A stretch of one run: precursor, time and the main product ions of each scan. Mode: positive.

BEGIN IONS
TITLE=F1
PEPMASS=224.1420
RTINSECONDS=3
79.054 87
93.070 371
97.970 93
101.950 47
121.067 305
153.910 45
165.056 999
165.913 45
166.058 112
167.912 76
END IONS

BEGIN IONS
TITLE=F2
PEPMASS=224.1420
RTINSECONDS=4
58.065 36
79.055 62
93.070 297
97.970 96
101.950 40
121.065 300
165.056 999
165.915 38
166.058 72
167.913 87
END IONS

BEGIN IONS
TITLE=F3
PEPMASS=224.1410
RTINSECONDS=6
79.055 74
91.055 44
93.071 367
121.065 305
153.911 49
165.055 999
166.058 103
167.910 57
168.947 39
182.962 46
END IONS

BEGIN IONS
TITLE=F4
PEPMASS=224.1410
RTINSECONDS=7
79.055 82
93.071 282
97.970 42
119.052 44
121.066 365
122.067 40
153.914 49
165.056 999
166.058 122
167.913 101
END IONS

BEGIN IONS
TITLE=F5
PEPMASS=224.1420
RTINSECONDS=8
79.055 65
93.071 347
97.969 82
101.951 56
121.065 287
141.959 45
165.056 999
166.060 111
167.912 87
168.943 43
END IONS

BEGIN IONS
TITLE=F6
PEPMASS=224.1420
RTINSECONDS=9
79.055 63
93.070 350
97.968 82
101.950 68
119.050 50
121.065 336
141.958 59
165.055 999
166.059 102
167.914 74
END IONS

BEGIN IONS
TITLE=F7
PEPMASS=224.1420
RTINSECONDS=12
58.065 49
79.055 85
93.071 333
94.071 47
97.968 101
121.065 278
153.914 48
165.055 999
166.057 94
167.912 78
END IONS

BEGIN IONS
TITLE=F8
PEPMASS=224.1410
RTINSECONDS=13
79.055 76
93.070 342
97.971 73
101.951 41
121.066 237
141.962 62
165.055 999
165.914 42
166.059 114
167.913 63
END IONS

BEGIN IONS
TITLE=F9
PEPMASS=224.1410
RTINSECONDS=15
79.055 90
93.071 330
97.968 113
101.950 73
119.051 68
121.065 283
141.962 84
165.056 999
166.058 85
167.911 97
END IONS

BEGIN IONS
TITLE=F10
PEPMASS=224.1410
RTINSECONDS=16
79.055 57
93.070 282
97.969 69
101.950 42
119.048 57
121.066 297
141.959 52
165.056 999
166.061 118
167.915 67
END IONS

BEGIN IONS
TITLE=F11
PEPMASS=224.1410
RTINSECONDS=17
58.066 54
79.055 67
91.056 50
93.070 267
97.970 115
121.066 283
165.056 999
166.059 55
167.913 104
168.947 40
END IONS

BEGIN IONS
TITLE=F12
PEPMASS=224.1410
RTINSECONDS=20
79.055 68
93.070 280
97.969 72
101.950 48
119.052 48
121.065 254
141.960 56
165.056 999
166.060 102
167.913 49
END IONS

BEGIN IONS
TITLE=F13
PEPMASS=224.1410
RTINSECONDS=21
79.054 63
93.071 317
97.970 45
101.950 64
119.051 48
121.067 299
141.959 43
165.055 999
166.056 68
167.913 75
END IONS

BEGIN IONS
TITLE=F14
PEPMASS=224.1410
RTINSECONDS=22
79.054 87
93.070 290
119.051 75
120.955 108
121.065 332
138.966 112
165.056 999
166.060 107
166.960 311
182.960 68
END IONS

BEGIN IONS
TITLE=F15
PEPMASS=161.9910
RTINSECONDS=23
82.014 999
83.016 218
84.013 89
84.960 16
100.026 56
103.008 16
119.048 17
123.040 18
124.956 104
143.969 28
END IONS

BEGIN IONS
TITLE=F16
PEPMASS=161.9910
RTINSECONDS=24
82.014 999
83.016 161
83.930 24
84.012 88
84.961 21
100.022 53
103.009 18
122.963 22
124.956 200
126.996 25
END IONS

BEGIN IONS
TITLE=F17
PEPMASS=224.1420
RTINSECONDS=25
58.064 30
79.055 82
93.070 252
119.050 30
119.061 26
121.066 255
122.066 59
165.055 999
166.058 94
182.904 26
END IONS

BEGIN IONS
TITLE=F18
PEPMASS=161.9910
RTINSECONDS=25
82.014 999
83.014 189
84.013 67
84.082 165
86.092 93
88.986 90
97.031 118
100.073 58
124.956 279
136.023 67
END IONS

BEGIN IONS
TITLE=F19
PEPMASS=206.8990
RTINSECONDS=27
58.065 47
88.076 21
124.075 23
130.086 18
152.073 16
170.081 24
172.097 155
190.108 999
191.110 104
203.043 24
END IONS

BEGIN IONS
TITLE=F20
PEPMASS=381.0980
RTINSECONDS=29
201.016 763
219.027 999
END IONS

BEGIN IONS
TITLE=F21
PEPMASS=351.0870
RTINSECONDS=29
128.071 151
130.086 139
174.079 408
191.103 129
208.062 583
238.069 187
256.080 280
269.113 999
299.122 130
317.136 847
END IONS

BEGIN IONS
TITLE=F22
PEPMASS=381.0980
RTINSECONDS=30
158.083 456
175.109 999
201.017 658
219.038 486
219.139 597
221.091 352
263.106 500
270.985 326
288.981 457
337.157 500
END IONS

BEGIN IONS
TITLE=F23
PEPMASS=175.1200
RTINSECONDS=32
84.045 322
97.995 27
107.001 50
116.007 32
129.103 244
130.051 165
130.087 46
158.082 999
158.118 27
159.085 91
END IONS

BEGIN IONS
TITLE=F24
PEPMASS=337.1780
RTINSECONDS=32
158.082 760
208.061 601
238.072 276
253.118 959
254.122 137
256.082 279
283.130 165
301.140 999
302.144 182
319.150 199
END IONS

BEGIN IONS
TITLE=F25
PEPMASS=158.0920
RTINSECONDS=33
76.999 171
85.029 423
86.004 136
97.995 513
107.001 999
111.093 140
112.076 128
116.006 540
130.051 155
130.087 669
END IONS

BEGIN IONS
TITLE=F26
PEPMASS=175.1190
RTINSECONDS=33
84.045 322
97.995 68
107.001 126
116.006 85
129.103 231
130.051 167
130.088 38
137.004 36
158.082 999
159.085 91
END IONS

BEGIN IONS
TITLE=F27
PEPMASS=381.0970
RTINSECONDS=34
150.950 353
201.018 829
218.966 999
219.027 416
226.983 356
232.980 339
252.830 301
260.974 443
270.972 607
306.996 584
END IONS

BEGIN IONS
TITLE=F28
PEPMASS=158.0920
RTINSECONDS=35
76.999 135
85.028 220
86.005 139
97.995 624
98.993 100
107.001 999
107.998 162
114.986 100
116.006 619
130.087 303
END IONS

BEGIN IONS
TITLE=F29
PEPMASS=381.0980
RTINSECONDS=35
145.062 436
218.967 999
219.028 668
219.135 550
247.039 484
260.982 464
270.970 926
288.981 509
305.003 418
306.993 505
END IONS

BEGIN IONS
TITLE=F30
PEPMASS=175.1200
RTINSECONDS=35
76.998 45
84.045 313
97.994 178
107.001 304
116.006 227
129.103 239
130.050 171
137.002 68
158.082 999
159.085 90
END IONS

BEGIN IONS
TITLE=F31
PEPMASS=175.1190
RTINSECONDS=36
84.045 291
97.996 188
107.001 377
116.006 307
129.103 220
130.051 137
130.087 48
137.003 116
158.082 999
159.086 87
END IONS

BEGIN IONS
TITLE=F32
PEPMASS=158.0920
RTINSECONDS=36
76.998 139
79.022 94
86.004 140
97.995 516
107.001 999
107.999 147
114.986 112
116.006 555
130.087 159
144.988 87
END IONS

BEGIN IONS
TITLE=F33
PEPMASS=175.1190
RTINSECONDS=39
84.045 311
86.005 128
97.995 488
107.001 999
108.000 110
116.006 797
129.104 238
130.050 184
137.002 232
158.082 979
END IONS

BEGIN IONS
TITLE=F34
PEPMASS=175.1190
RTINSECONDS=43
84.045 321
85.048 17
102.056 17
129.103 227
130.051 162
130.087 39
130.107 18
158.082 999
158.119 50
159.085 94
END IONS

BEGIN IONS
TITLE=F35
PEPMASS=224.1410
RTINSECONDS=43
79.054 93
84.081 65
91.056 46
93.071 304
121.066 264
146.998 62
148.957 106
164.073 46
165.055 999
166.059 136
END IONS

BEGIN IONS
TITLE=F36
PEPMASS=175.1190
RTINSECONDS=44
84.045 327
102.056 20
107.001 37
116.006 19
129.103 230
130.051 165
130.087 37
158.082 999
158.118 28
159.085 89
END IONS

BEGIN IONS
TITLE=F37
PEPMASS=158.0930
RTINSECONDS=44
72.045 241
76.999 161
85.029 567
86.005 152
97.995 502
107.001 992
112.076 153
116.006 504
130.051 252
130.087 999
END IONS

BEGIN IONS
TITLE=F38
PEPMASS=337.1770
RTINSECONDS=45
158.082 633
175.108 115
208.061 530
238.071 269
253.118 928
256.082 270
283.129 122
301.140 999
302.143 153
319.149 195
END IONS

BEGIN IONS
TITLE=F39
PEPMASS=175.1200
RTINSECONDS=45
84.045 291
97.995 94
107.000 190
116.006 142
129.103 246
130.051 172
130.086 44
137.002 67
158.082 999
159.085 96
END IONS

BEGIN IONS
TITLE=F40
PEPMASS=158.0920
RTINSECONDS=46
76.999 169
79.022 80
85.029 112
86.005 163
97.995 544
107.001 999
107.999 107
116.006 592
117.005 84
130.086 248
END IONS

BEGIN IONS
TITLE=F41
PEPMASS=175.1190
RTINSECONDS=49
84.046 316
86.005 140
97.995 407
107.001 951
116.006 524
129.103 258
130.049 187
134.958 227
137.002 225
158.082 999
END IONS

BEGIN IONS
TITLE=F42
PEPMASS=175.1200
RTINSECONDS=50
84.044 270
97.995 585
107.001 999
107.998 155
116.007 727
129.104 234
130.051 131
134.956 290
137.002 230
158.082 872
END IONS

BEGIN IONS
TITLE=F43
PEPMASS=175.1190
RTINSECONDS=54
77.000 121
84.046 174
86.004 120
97.995 571
107.000 999
116.007 760
117.004 138
134.957 179
137.002 269
158.082 412
END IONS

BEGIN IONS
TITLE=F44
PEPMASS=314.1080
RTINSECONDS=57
97.029 394
136.063 999
137.064 56
143.018 38
161.029 26
164.058 62
178.074 35
179.037 33
248.079 22
296.081 73
END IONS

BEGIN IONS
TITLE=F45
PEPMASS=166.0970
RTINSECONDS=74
96.962 33
103.055 62
105.982 77
114.987 104
120.082 999
121.085 106
131.050 35
134.921 54
149.944 49
150.952 51
END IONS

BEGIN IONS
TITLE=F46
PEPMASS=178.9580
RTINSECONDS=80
76.999 142
97.970 818
97.997 216
107.001 758
116.007 565
120.990 232
134.099 120
134.958 332
139.001 999
141.961 377
END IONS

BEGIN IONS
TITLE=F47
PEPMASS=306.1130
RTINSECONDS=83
138.056 344
139.040 192
163.039 71
168.067 73
200.910 80
212.907 86
228.924 52
230.917 999
231.919 42
292.123 34
END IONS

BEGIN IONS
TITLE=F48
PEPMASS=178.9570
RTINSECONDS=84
97.970 953
97.995 304
98.962 114
107.000 811
107.999 185
116.006 729
120.991 192
134.958 365
139.002 999
141.959 406
END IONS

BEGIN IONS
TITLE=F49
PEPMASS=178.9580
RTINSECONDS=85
84.963 142
97.969 861
97.995 363
107.000 825
116.006 817
117.006 153
120.991 225
134.958 375
139.001 999
141.959 393
END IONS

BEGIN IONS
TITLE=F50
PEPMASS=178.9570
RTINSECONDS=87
86.005 184
97.969 658
97.995 333
107.001 999
107.997 142
116.006 477
120.991 170
134.958 389
139.001 820
141.959 377
END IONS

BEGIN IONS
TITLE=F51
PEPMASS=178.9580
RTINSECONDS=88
95.975 132
97.969 999
97.995 494
98.961 136
107.000 792
116.007 891
120.992 250
134.956 380
139.000 972
141.959 434
END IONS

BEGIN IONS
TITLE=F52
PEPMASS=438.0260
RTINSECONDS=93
139.041 36
221.963 50
262.988 464
319.080 117
332.001 79
341.984 57
357.996 102
358.990 43
359.993 999
401.020 189
END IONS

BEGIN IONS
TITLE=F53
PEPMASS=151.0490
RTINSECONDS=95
70.958 43
72.937 485
102.930 46
111.969 77
111.986 48
113.964 999
123.045 86
132.940 71
133.028 74
135.928 63
END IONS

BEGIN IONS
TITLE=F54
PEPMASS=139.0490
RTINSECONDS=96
76.999 310
79.022 175
86.004 396
97.994 216
98.961 999
98.986 360
100.958 576
102.014 793
107.001 285
116.007 316
END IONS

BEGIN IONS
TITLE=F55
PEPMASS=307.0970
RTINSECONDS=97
139.039 967
140.042 80
151.040 64
163.039 100
181.050 120
200.907 83
212.908 81
228.924 61
230.918 999
232.915 85
END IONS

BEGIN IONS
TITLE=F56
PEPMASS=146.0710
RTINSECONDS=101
62.019 143
79.022 195
96.960 136
105.982 217
114.987 713
116.911 165
118.066 999
119.070 208
123.993 228
134.921 637
END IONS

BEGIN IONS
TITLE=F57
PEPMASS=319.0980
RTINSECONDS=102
139.040 999
151.040 876
163.040 137
181.051 150
183.031 177
233.081 88
257.045 117
275.055 213
301.069 123
303.052 138
END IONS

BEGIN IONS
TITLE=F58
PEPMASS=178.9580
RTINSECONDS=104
97.970 999
97.995 213
98.963 152
107.003 322
116.006 438
120.991 115
134.957 250
139.001 632
141.959 330
163.039 157
END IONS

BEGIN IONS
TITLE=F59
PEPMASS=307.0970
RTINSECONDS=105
139.040 885
140.045 79
151.040 52
163.041 95
181.050 96
200.907 99
212.908 110
230.918 999
231.924 55
232.919 50
END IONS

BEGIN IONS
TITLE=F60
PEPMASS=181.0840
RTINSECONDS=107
84.960 78
95.975 77
97.970 999
98.963 140
100.933 82
113.966 77
120.992 96
124.052 772
139.003 160
141.959 330
END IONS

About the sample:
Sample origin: Camellia sinensis
Sample: material: green tea
Dataset: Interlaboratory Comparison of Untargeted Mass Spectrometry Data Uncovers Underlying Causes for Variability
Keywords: natural products, green tea, comparison
